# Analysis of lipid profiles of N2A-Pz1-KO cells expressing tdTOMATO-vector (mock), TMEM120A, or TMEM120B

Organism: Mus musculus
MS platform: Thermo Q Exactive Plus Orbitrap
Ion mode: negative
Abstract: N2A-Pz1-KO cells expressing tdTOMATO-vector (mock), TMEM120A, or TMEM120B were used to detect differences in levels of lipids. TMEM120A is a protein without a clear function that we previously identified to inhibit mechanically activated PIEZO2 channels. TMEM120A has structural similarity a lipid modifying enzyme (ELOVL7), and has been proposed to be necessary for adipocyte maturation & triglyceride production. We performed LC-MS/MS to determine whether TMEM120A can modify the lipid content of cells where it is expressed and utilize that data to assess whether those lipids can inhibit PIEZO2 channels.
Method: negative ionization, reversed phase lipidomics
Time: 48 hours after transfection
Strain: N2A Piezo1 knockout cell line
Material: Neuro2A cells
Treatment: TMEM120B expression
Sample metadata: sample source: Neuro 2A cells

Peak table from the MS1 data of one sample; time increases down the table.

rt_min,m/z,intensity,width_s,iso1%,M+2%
21.14,420.242,5.2e4,213,-,-
21.16,379.156,5.8e4,68,-,-
21.17,239.129,6.6e4,5,-,-
21.17,216.992,4.8e4,68,-,-
21.20,239.096,5.5e4,4,-,-
21.22,529.273,5.4e4,185,-,-
21.24,393.172,1.1e5,271,-,-
21.25,429.055,1.6e5,212,-,-
21.30,452.016,1.2e5,196,-,-
21.32,345.044,1.2e5,126,-,-
21.33,257.240,8.4e4,43,-,-
21.33,234.976,7.5e4,253,-,-
21.36,427.972,7.8e4,239,-,-
21.38,239.096,5.4e4,23,-,-
21.39,239.129,7.1e4,2,-,-
21.40,419.239,1.9e5,260,-,-
21.42,239.129,6.6e4,5,-,-
21.46,207.010,1.1e5,47,-,-
21.47,217.003,1.5e5,311,-,-
21.54,286.039,1.5e5,11,-,-
21.58,257.240,8.4e4,7,-,-
21.63,239.129,6.5e4,6,-,-
21.65,432.029,5.2e4,132,-,-
21.67,239.096,5.6e4,8,-,-
21.70,288.010,2.0e5,266,-,-
21.71,424.997,1.3e5,258,-,-
21.71,481.255,7.8e4,227,-,-
21.71,239.129,7.3e4,9,-,-
21.71,286.039,1.4e5,6,-,-
21.71,263.041,1.3e5,159,-,-
21.76,283.953,5.8e4,122,-,-
21.80,257.240,8.4e4,13,-,-
21.84,286.039,1.4e5,30,-,-
21.84,342.994,1.8e5,271,-,-
21.84,427.047,5.3e4,75,-,-
21.86,239.129,6.2e4,6,-,-
21.87,239.096,5.8e4,12,-,-
21.89,257.240,8.2e4,11,-,-
21.91,239.129,6.1e4,3,-,-
21.94,365.956,1.0e5,227,-,-
21.94,239.129,7.0e4,4,-,-
21.95,204.000,6.3e4,62,-,-
21.97,392.975,5.7e4,102,-,-
22.01,338.937,6.2e4,20,-,-
22.01,483.151,4.9e4,12,-,-
22.03,507.000,8.7e4,122,19,32
22.03,534.019,7.6e4,122,-,-
22.03,593.060,5.5e4,16,-,-
22.03,239.129,4.8e4,16,-,-
22.03,497.167,2.2e5,17,27,-
22.03,271.020,7.0e4,292,-,-
22.03,447.959,6.8e4,29,-,-
22.03,501.242,6.7e4,209,33,-
22.05,368.042,1.1e5,236,-,-
22.10,353.023,1.1e5,18,-,-
22.10,457.988,7.2e4,14,-,-
22.10,519.149,1.2e5,18,30,-
22.10,601.152,5.3e4,9,-,-
22.11,307.998,2.4e5,174,-,-
22.11,225.995,1.5e5,257,-,-
22.12,280.979,3.2e5,24,-,-
22.12,589.003,5.7e4,13,-,-
22.13,348.966,8.9e4,13,-,-
22.13,375.985,7.1e4,12,-,-
22.14,435.026,1.0e5,13,-,-
22.14,430.969,8.7e4,13,-,-
22.14,676.980,7.0e4,12,-,-
22.15,531.044,3.2e5,16,-,-
22.15,599.032,1.0e5,11,-,-
22.15,517.029,9.4e4,13,20,-
22.15,528.984,6.6e4,12,-,-
22.15,539.991,6.0e4,11,-,-
22.16,636.010,1.0e5,13,-,-
22.16,594.975,6.5e4,10,-,-
22.16,681.037,6.3e4,10,-,-
22.16,554.007,1.6e5,12,21,-
22.16,512.972,7.4e4,10,-,-
22.16,769.013,6.1e4,7,-,-
22.16,763.041,6.0e4,11,-,-
22.16,266.026,5.8e4,13,-,-
22.17,695.053,1.7e5,10,26,-
22.17,777.057,1.2e5,12,27,-
22.17,440.998,1.0e5,11,-,-
22.18,390.001,3.2e5,21,-,-
22.18,444.985,3.1e5,13,15,33
22.18,613.048,2.6e5,12,19,-
22.18,472.004,2.5e5,14,-,-
22.18,227.054,1.2e5,14,-,-
22.18,282.976,1.1e5,18,-,-
22.18,348.029,7.4e4,13,-,-
22.19,209.004,2.5e5,7,-,-
22.19,783.028,2.3e5,9,-,-
22.19,526.988,2.0e5,13,-,-
22.19,523.001,1.3e5,11,-,-
22.19,204.940,6.0e4,10,-,-
22.19,383.013,5.3e4,24,-,-
22.20,307.027,1.8e5,10,-,-
22.20,608.991,1.4e5,13,21,-
22.20,364.979,1.3e5,17,-,-
22.20,757.029,1.2e5,9,20,-
22.20,687.009,1.2e5,9,-,-
22.20,690.996,1.2e5,11,-,-
22.20,798.048,8.8e4,8,43,-
22.20,532.048,6.8e4,14,-,-
22.20,718.014,6.6e4,12,-,-
22.20,855.005,4.8e4,10,-,-
22.21,358.995,1.2e5,11,-,-
22.21,431.337,1.1e5,10,31,-
22.21,341.109,1.1e5,16,-,-
22.21,579.005,6.1e4,11,-,-
22.21,859.061,4.8e4,11,-,-
22.21,497.001,4.8e4,12,-,-
22.22,401.130,1.8e5,15,18,-
22.22,605.004,1.2e5,11,-,-
22.22,483.133,1.2e5,11,-,-
22.22,813.018,1.0e5,8,-,-
22.22,611.041,9.9e4,9,28,17
22.22,661.008,6.3e4,10,-,-
22.22,430.032,6.3e4,11,-,-
22.22,784.032,5.3e4,9,-,-
22.22,593.020,2.1e5,9,-,-
22.22,865.032,1.1e5,9,-,-
22.22,276.992,8.3e4,12,-,-
22.22,839.034,6.5e4,9,-,-
22.22,369.997,6.4e4,237,-,-
22.22,433.019,5.5e4,14,-,-
22.22,404.998,5.5e4,8,-,-
22.22,289.049,5.3e4,12,-,-
22.22,405.975,5.2e4,4,-,-
22.22,371.052,5.1e4,9,-,-
22.23,511.017,1.8e5,9,13,-
22.23,675.025,1.5e5,10,25,-
22.23,895.021,5.3e4,8,-,-
22.23,343.995,5.1e4,15,-,-
22.24,649.009,3.3e5,8,16,-
22.24,470.987,1.3e5,8,-,-
22.24,285.026,1.2e5,18,-,-
22.24,716.998,1.0e5,8,-,-
22.24,961.052,8.5e4,6,-,-
22.24,773.000,7.7e4,12,-,-
22.24,799.002,6.2e4,7,-,-
22.24,947.037,5.0e4,8,-,-
22.25,209.004,3.0e5,4,-,-
22.25,879.048,1.8e5,8,-,-
22.25,552.990,1.4e5,8,17,-
22.25,388.984,1.1e5,10,-,-
22.25,306.981,6.9e4,9,-,-
22.25,845.615,6.0e4,16,-,-
22.25,400.999,5.5e4,7,-,-
22.25,894.624,5.3e4,7,-,-
22.25,743.012,5.0e4,9,-,-
22.26,731.013,2.3e5,9,-,-
22.26,364.951,1.7e5,7,-,-
22.26,238.994,1.5e5,8,-,-
22.26,446.954,1.4e5,6,-,-
22.26,402.037,1.3e5,7,-,-
22.26,810.529,1.1e5,7,59,-
22.26,634.994,1.1e5,9,-,-
22.26,553.037,9.2e4,8,-,-
22.26,528.957,8.8e4,8,-,-
22.26,610.961,7.1e4,7,-,-
22.26,693.046,6.5e4,10,-,-
22.26,351.016,5.3e4,6,-,-
22.27,447.035,3.3e5,13,19,12
22.27,282.948,2.3e5,6,-,-
22.27,529.038,1.7e5,11,20,-
22.27,484.040,9.7e4,8,-,-
22.27,220.991,8.3e4,7,-,-
22.27,500.977,5.0e4,6,-,-
22.28,200.945,2.4e5,6,-,-
22.28,320.034,1.9e5,6,-,-
22.28,872.642,1.5e5,18,51,19
22.28,566.043,1.0e5,6,-,-
22.28,238.031,9.5e4,7,-,-
22.28,260.075,9.5e4,6,-,-
22.28,627.019,9.0e4,21,-,-
22.28,692.965,6.7e4,5,-,-
22.28,648.046,6.5e4,7,-,-
22.28,269.013,5.8e4,15,-,-
22.28,838.564,5.4e4,12,46,-
22.28,870.627,4.9e4,16,48,-
22.29,844.612,1.1e5,18,-,-
22.29,284.029,9.4e4,8,-,-
22.29,232.975,8.4e4,40,-,-
22.29,342.078,5.1e4,5,-,-
22.30,709.023,5.0e4,16,-,-
22.35,218.031,1.2e5,3,-,-
22.35,219.028,1.0e5,11,-,-
22.35,814.563,4.8e4,16,57,-
22.35,788.547,3.2e5,16,46,14
22.35,217.035,6.6e4,12,-,-
22.35,842.596,5.1e4,15,50,-
22.36,786.532,5.5e4,14,43,-
22.37,483.263,1.3e5,12,58,-
22.37,760.517,8.0e4,15,46,13
22.37,457.247,5.5e4,11,57,-
22.38,470.756,1.0e5,14,-,-
22.38,816.579,7.5e4,17,-,-
22.38,836.549,6.1e4,15,-,-
22.39,482.255,2.2e5,12,-,-
